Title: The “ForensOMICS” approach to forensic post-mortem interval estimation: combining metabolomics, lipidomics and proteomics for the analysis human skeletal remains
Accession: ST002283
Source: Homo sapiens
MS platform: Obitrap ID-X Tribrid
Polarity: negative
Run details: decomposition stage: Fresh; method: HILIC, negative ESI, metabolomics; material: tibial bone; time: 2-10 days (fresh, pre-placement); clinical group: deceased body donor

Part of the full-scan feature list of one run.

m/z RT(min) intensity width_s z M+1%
913.611 8.34 1.2e5 7 1 58
907.622 8.34 6.5e4 3 - -
688.389 8.36 1.3e5 49 - -
847.654 8.36 1.2e5 4 - -
837.635 8.36 7.7e4 3 - -
1121.588 8.36 7.6e4 5 1 38
982.604 8.36 5.8e4 5 - -
1127.604 8.36 5.7e4 6 1 67
1071.730 8.36 3.9e4 6 - -
873.647 8.36 3.9e4 4 - -
697.408 8.36 3.8e4 38 - -
495.360 8.36 3.5e4 26 - -
927.653 8.36 3.4e4 7 - -
1189.573 8.36 3.4e4 3 - -
831.556 8.36 3.1e4 4 1 73
725.606 8.36 3.1e4 3 - -
1193.934 8.37 4.4e4 5 1 104
752.409 8.37 3.7e4 23 - -
709.560 8.37 3.0e4 4 - -
1017.756 8.37 1.4e5 21 - -
1128.718 8.37 3.0e4 25 - -
787.606 8.37 3.0e4 4 - -
797.506 8.37 3.0e4 18 - -
819.611 8.38 1.3e5 5 1 57
959.597 8.38 9.0e4 5 - -
1033.602 8.38 7.8e4 6 1 49
769.615 8.38 7.7e4 8 1 68
1027.585 8.38 6.7e4 5 1 51
887.598 8.38 6.2e4 12 1 70
1095.571 8.38 4.3e4 4 - -
656.497 8.38 3.2e4 6 - -
1101.589 8.38 3.0e4 3 - -
917.705 8.39 1.1e5 5 1 74
805.578 8.40 1.0e5 5 1 42
599.327 8.40 4.6e4 41 - -
1019.763 8.40 4.5e4 12 - -
881.668 8.40 4.5e4 14 - -
955.586 8.40 4.1e4 4 - -
844.632 8.40 3.9e4 25 - -
676.391 8.40 3.7e4 10 - -
767.610 8.40 3.3e4 3 - -
759.575 8.41 8.4e4 9 - -
813.606 8.41 3.1e4 4 - -
1018.760 8.43 9.2e4 15 - -
744.551 8.43 5.6e4 4 - -
961.550 8.43 5.1e4 5 1 51
822.571 8.43 3.2e4 6 - -
1035.555 8.43 3.1e4 3 - -
631.345 8.43 2.9e4 5 - -
899.580 8.44 1.4e5 5 1 62
811.618 8.44 1.4e5 5 1 19
799.584 8.44 1.2e5 5 - -
1011.708 8.44 8.7e4 26 - -
893.563 8.44 8.2e4 5 1 57
881.626 8.44 5.0e4 6 - -
1057.753 8.44 4.7e4 5 - -
1029.537 8.44 4.1e4 3 - -
1042.760 8.44 3.7e4 18 - -
968.571 8.44 3.5e4 3 - -
951.667 8.44 3.3e4 21 1 52
869.635 8.44 3.0e4 6 - -
1095.879 8.45 1.1e5 5 1 69
920.590 8.45 4.9e4 12 - -
1088.756 8.45 4.2e4 6 - -
1168.922 8.45 4.1e4 5 - -
588.510 8.45 4.0e4 6 - -
781.567 8.45 3.7e4 9 - -
994.586 8.45 3.1e4 5 - -
1167.919 8.45 3.0e4 5 - -
1121.895 8.46 1.1e5 5 - -
568.529 8.46 8.5e4 5 1 51
847.580 8.46 6.7e4 4 1 65
1030.722 8.46 6.1e4 51 - -
491.315 8.46 4.7e4 58 - -
931.682 8.46 3.5e4 5 - -
844.413 8.46 3.4e4 6 - -
722.404 8.46 3.4e4 2 - -
730.328 8.46 3.1e4 9 - -
661.399 8.46 3.0e4 3 - -
955.704 8.47 1.5e5 21 1 59
925.596 8.47 1.5e5 6 1 60
987.565 8.47 6.0e4 5 - -
847.665 8.47 3.2e4 7 - -
825.600 8.48 1.3e5 6 1 64
919.588 8.48 7.9e4 7 - -
1022.723 8.48 6.6e4 31 - -
757.559 8.48 6.4e4 7 1 68
993.583 8.48 6.0e4 7 - -
974.672 8.48 4.1e4 6 - -
752.410 8.48 2.9e4 6 - -
627.473 8.49 1.5e5 6 1 34
913.692 8.49 1.2e5 17 1 53
851.622 8.49 1.1e5 7 1 83
1122.898 8.49 8.5e4 7 1 50
841.650 8.49 4.3e4 5 1 68
773.376 8.49 3.2e4 9 - -
994.699 8.49 3.0e4 5 - -
1034.723 8.50 1.1e5 8 - -
682.512 8.50 9.8e4 10 1 32
637.502 8.50 9.1e4 7 1 46
1193.934 8.50 4.0e4 6 - -
895.643 8.50 3.4e4 7 - -
813.607 8.51 3.7e4 6 - -
446.261 8.51 3.3e4 20 - -
519.388 8.52 8.0e4 61 - -
643.552 8.52 6.4e4 4 1 47
834.654 8.52 3.8e4 28 - -
993.696 8.52 3.4e4 12 - -
915.693 8.52 3.0e4 16 - -
680.509 8.53 1.2e5 6 - -
832.659 8.53 1.1e5 6 - -
733.551 8.53 6.7e4 13 1 61
1012.712 8.53 6.6e4 23 - -
362.939 8.53 4.8e4 27 - -
1002.701 8.53 4.8e4 7 - -
685.422 8.54 1.3e5 70 - -
741.565 8.54 1.3e5 9 1 44
800.622 8.54 1.3e5 5 1 60
1029.719 8.54 1.1e5 40 - -
674.462 8.54 9.5e4 5 1 49
917.706 8.54 9.4e4 5 1 79
1031.734 8.54 9.3e4 43 - -
943.722 8.54 8.7e4 5 - -
911.677 8.54 6.8e4 13 1 62
1055.737 8.54 4.1e4 18 - -
929.679 8.54 3.7e4 7 - -
700.444 8.54 3.6e4 32 - -
933.736 8.55 7.3e4 20 1 65
909.659 8.55 5.7e4 24 - -
889.637 8.55 3.4e4 4 - -
777.493 8.56 3.0e4 6 - -
722.522 8.57 3.2e4 3 - -
852.654 8.58 9.1e4 5 1 72
564.533 8.58 8.5e4 6 1 50
706.528 8.58 6.7e4 5 - -
1048.733 8.58 6.2e4 31 - -
704.545 8.58 6.2e4 9 1 47
868.650 8.58 5.4e4 21 - -
618.351 8.58 4.2e4 46 - -
1057.754 8.58 3.8e4 10 - -
1033.761 8.58 3.7e4 8 - -
976.693 8.58 3.3e4 5 - -
935.676 8.59 1.3e5 28 1 75
686.426 8.59 1.1e5 79 - -
959.751 8.59 1.0e5 23 - -
1032.739 8.59 7.2e4 21 - -
1176.079 8.59 5.3e4 4 1 43
944.726 8.59 4.6e4 4 - -
760.576 8.59 4.4e4 18 - -
676.516 8.59 3.6e4 5 - -
646.458 8.59 2.9e4 3 - -
920.706 8.60 1.3e5 18 - -
1033.711 8.60 1.1e5 30 - -
925.655 8.60 5.7e4 5 1 63
1021.717 8.61 1.0e5 53 - -
759.613 8.61 7.2e4 12 - -
855.610 8.61 4.8e4 12 - -
377.242 8.61 3.5e4 5 - -
826.639 8.61 7.5e4 5 1 63
811.568 8.61 7.2e4 8 1 55
979.628 8.62 9.2e4 5 1 51
973.612 8.62 5.0e4 4 - -
833.625 8.62 4.6e4 3 - -
495.360 8.62 3.0e4 18 - -
1035.724 8.63 7.4e4 10 - -
767.577 8.63 4.7e4 27 - -
896.688 8.63 4.2e4 7 - -
833.451 8.63 4.1e4 28 - -
1045.742 8.63 3.2e4 4 - -
1059.728 8.64 1.4e5 30 1 69
653.545 8.64 1.4e5 6 1 42
751.606 8.64 1.3e5 5 1 43
652.542 8.64 1.1e5 7 - -
1003.703 8.64 9.8e4 39 - -
849.667 8.64 7.3e4 5 1 60
776.548 8.64 5.6e4 6 - -
1127.714 8.64 4.7e4 15 - -
882.629 8.64 4.4e4 13 1 82
856.613 8.64 4.2e4 6 - -
1047.618 8.64 4.1e4 5 - -
760.615 8.64 3.8e4 15 - -
783.632 8.64 3.4e4 4 - -
625.259 8.64 3.2e4 17 - -
1047.730 8.65 1.1e5 14 - -
803.637 8.65 1.0e5 7 1 48
953.682 8.65 6.8e4 23 1 50
750.532 8.65 5.0e4 6 - -
908.645 8.65 4.7e4 14 - -
910.666 8.65 4.1e4 25 - -
751.535 8.65 4.1e4 5 - -
535.384 8.65 3.3e4 32 - -
985.735 8.65 3.2e4 7 - -
957.704 8.66 7.4e4 18 1 79
947.598 8.66 3.0e4 6 - -
1102.701 8.66 3.0e4 25 - -
632.487 8.67 1.1e5 5 1 40
356.279 8.67 7.5e4 5 1 34
737.591 8.67 6.6e4 5 1 37
733.438 8.69 7.5e4 42 - -
953.614 8.69 5.9e4 5 - -
